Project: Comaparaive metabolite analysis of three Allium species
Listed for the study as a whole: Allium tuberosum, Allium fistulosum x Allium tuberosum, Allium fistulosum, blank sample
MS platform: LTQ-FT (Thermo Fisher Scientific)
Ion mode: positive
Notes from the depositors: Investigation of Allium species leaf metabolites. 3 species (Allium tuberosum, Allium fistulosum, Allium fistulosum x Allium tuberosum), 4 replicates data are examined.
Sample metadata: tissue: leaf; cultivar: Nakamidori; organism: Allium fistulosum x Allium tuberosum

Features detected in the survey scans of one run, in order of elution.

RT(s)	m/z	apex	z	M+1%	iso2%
1357	461.166	5.4e5	1	22	-
1357	478.192	2.3e5	1	22	-
1357	556.111	1.8e5	-	-	-
1363	1106.548	3.8e5	2	105	-
1363	756.006	2.0e5	3	121	-
1363	738.034	1.3e5	3	117	-
1365	465.233	2.6e5	1	21	-
1365	482.260	1.4e5	-	-	-
1388	178.036	1.3e5	-	-	-
1390	235.181	1.9e5	-	-	-
1396	1131.451	4.8e5	1	58	22
1396	593.189	1.9e5	2	69	-
1400	378.035	3.0e5	-	-	-
1400	235.180	2.5e5	-	-	-
1402	810.106	3.5e5	2	62	-
1402	810.357	3.0e5	2	52	-
1402	809.856	1.6e5	-	-	-
1404	235.181	2.1e5	-	-	-
1416	1179.581	6.1e5	1	63	21
1416	646.772	1.8e5	2	58	-
1421	459.222	1.5e5	1	23	-
1425	1193.599	9.5e5	1	58	23
1427	459.223	1.4e5	1	24	-
1429	376.038	3.8e5	-	-	-
1431	969.399	9.0e6	1	49	15
1431	512.163	7.4e5	1	11	-
1431	996.365	5.1e5	2	112	-
1431	235.181	3.4e5	1	16	-
1431	697.229	1.3e5	2	63	-
1439	757.199	3.0e5	-	-	-
1441	1177.603	2.2e6	1	66	28
1441	645.783	4.3e5	2	58	-
1441	1177.565	4.0e5	1	57	-
1441	1178.106	1.9e5	-	-	-
1441	609.272	1.3e5	-	-	-
1443	1177.643	1.8e5	1	39	31
1448	235.181	2.7e5	-	-	-
1450	787.209	4.1e5	1	38	-
1452	235.181	2.6e5	-	-	-
1454	461.238	6.3e5	1	18	-
1454	515.158	2.3e5	-	-	-
1454	478.265	1.3e5	1	33	-
1456	224.012	1.3e5	-	-	-
1459	1047.539	2.7e5	1	59	18
1469	224.012	1.3e5	-	-	-
1477	445.243	2.2e5	1	37	-
1477	235.181	2.1e5	-	-	-
1477	517.173	1.4e5	1	23	-
1480	235.180	2.4e5	-	-	-
1485	757.198	1.4e5	1	38	-
1487	454.114	8.2e5	1	13	13
1496	235.180	2.4e5	-	-	-
1498	459.223	1.7e5	1	18	-
1511	235.181	2.1e5	-	-	-
1516	224.012	1.6e5	-	-	-
1526	1069.797	2.0e5	3	184	-
1527	805.330	1.9e5	1	49	-
1527	454.114	1.4e5	1	15	-
1529	235.181	2.7e5	-	-	-
1529	241.074	1.2e5	-	-	-
1531	1105.416	3.2e5	1	59	20
1537	895.362	1.7e5	1	43	-
1539	235.181	3.0e5	-	-	-
1547	951.388	1.3e5	1	57	-
1548	1105.415	3.6e5	1	64	23
1552	235.181	3.2e5	-	-	-
1569	489.197	1.9e5	1	26	-
1571	807.345	1.6e6	1	45	12
1572	808.333	1.2e5	-	-	-
1572	241.075	1.2e5	-	-	-
1572	861.265	1.2e5	1	51	-
1586	235.181	3.2e5	-	-	-
1589	241.074	1.3e5	-	-	-
1592	807.345	1.9e6	1	44	12
1592	235.180	3.2e5	-	-	-
1592	861.264	2.3e5	1	47	15
1592	808.333	1.3e5	-	-	-
1592	241.075	1.3e5	-	-	-
1594	475.217	1.4e5	1	29	-
1597	486.086	2.3e5	1	23	-
1608	224.186	1.2e5	-	-	-
1618	807.344	2.0e5	1	52	-
1620	241.075	1.2e5	-	-	-
1630	241.074	1.5e5	-	-	-
1641	879.366	3.5e5	2	97	-
1641	906.325	1.5e5	2	108	-
1644	235.181	2.9e5	-	-	-
1646	378.036	3.1e5	-	-	-
1648	235.180	3.2e5	-	-	-
1654	235.180	3.4e5	1	10	-
1667	241.075	1.5e5	-	-	-
1667	807.345	1.2e5	1	47	-
1675	789.334	2.0e5	1	36	-
1680	241.074	1.6e5	-	-	-
1684	374.160	1.5e5	1	23	-
1687	1103.103	1.6e5	1	21	-
1703	344.149	1.8e6	1	2	3
1703	687.291	6.4e5	1	34	6
1703	345.153	4.1e5	1	11	-
1703	235.180	3.2e5	-	-	-
